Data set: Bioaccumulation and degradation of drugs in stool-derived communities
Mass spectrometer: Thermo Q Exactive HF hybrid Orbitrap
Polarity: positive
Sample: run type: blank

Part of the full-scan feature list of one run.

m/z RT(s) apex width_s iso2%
153.1023 89 5.3e4 13 -
200.9723 89 4.1e4 5 -
198.2366 89 4.1e4 8 -
139.1119 89 3.9e4 2 -
267.1720 89 8.6e4 18 -
174.9571 89 5.4e4 8 -
173.1285 90 5.6e4 3 -
111.0807 90 5.2e4 6 -
153.0660 90 5.0e4 5 -
180.1019 90 4.7e4 6 -
214.9699 90 4.7e4 3 -
213.2146 90 4.5e4 4 -
207.1241 90 8.2e5 76 -
123.0918 90 3.9e5 74 -
182.9941 90 1.2e5 3 -
192.1020 90 1.0e5 53 -
330.2639 90 8.3e4 12 -
155.9855 90 5.8e4 11 -
308.8578 90 5.4e4 4 -
191.1281 90 4.5e4 6 -
212.1645 90 1.6e5 6 -
681.4836 90 1.5e5 16 -
77.0395 90 1.3e5 4 -
136.1122 90 8.3e4 36 -
132.0742 90 6.9e4 12 -
229.1991 90 4.7e4 5 -
385.3506 91 1.7e5 45 -
385.2453 91 1.2e5 14 -
133.0609 91 8.7e4 23 -
424.3632 91 7.4e4 10 -
199.1443 91 6.8e4 9 -
139.0754 91 6.5e4 11 -
225.0152 91 6.0e4 16 -
318.1185 91 5.9e4 4 -
316.2846 91 5.8e4 3 -
312.2168 91 4.9e4 3 -
386.8742 91 6.7e4 20 -
168.1383 91 6.5e4 16 -
148.1122 91 5.6e4 9 -
194.1177 91 5.2e4 6 -
141.0910 91 4.5e4 5 -
165.1023 91 4.2e4 5 -
179.1433 91 4.1e4 2 -
196.1591 92 1.5e5 25 -
202.9751 92 1.4e5 10 -
415.2116 92 9.9e4 11 -
99.0140 92 9.0e4 11 -
209.1536 92 8.4e4 42 -
224.9882 92 5.3e4 3 -
137.9985 92 5.3e4 3 -
199.1693 92 5.0e4 5 -
102.1093 92 4.3e4 3 -
218.1540 92 3.8e5 83 -
150.1278 92 7.4e4 10 -
159.1574 92 7.2e4 27 -
189.1134 92 6.8e4 14 -
187.9846 92 6.7e4 4 -
358.2013 92 5.8e4 4 -
277.9335 92 5.5e4 6 -
196.1613 93 1.6e5 4 -
610.6240 93 7.2e4 5 -
117.1025 93 6.9e4 3 -
188.1282 93 6.7e4 18 -
232.9887 93 6.6e4 8 -
351.2355 93 6.4e4 5 -
189.1485 93 5.8e4 4 -
117.0912 93 6.1e4 6 -
103.0545 93 4.1e4 3 -
214.0776 93 1.9e5 46 -
139.0503 93 1.4e5 33 -
196.2199 93 9.0e4 27 -
208.1696 93 6.3e4 6 -
167.1068 93 5.1e4 3 -
356.2802 93 4.1e4 2 -
125.0844 94 1.3e5 3 -
218.9812 94 1.2e5 19 -
216.0950 94 1.1e5 6 -
147.9837 94 8.2e4 12 -
169.1224 94 6.2e4 6 -
233.0922 94 6.1e4 4 -
243.0175 94 5.3e4 3 -
149.1172 94 4.8e4 3 -
182.9755 95 1.8e5 10 -
139.1119 95 9.6e4 2 -
96.0811 95 6.4e4 4 -
111.0807 95 4.4e4 3 -
396.9029 95 2.0e5 20 -
168.1231 95 1.1e5 5 -
62.0435 95 5.5e4 3 -
143.9809 95 5.3e4 7 -
116.1072 95 3.5e5 40 -
72.0449 95 1.6e5 54 -
231.1434 95 8.3e4 35 -
160.9728 95 7.5e4 11 -
153.1023 95 5.5e4 3 -
155.9856 95 4.4e4 2 -
295.8708 95 4.0e4 3 -
256.1756 96 7.6e4 7 -
226.1802 96 7.1e4 15 -
110.5191 96 5.2e4 3 -
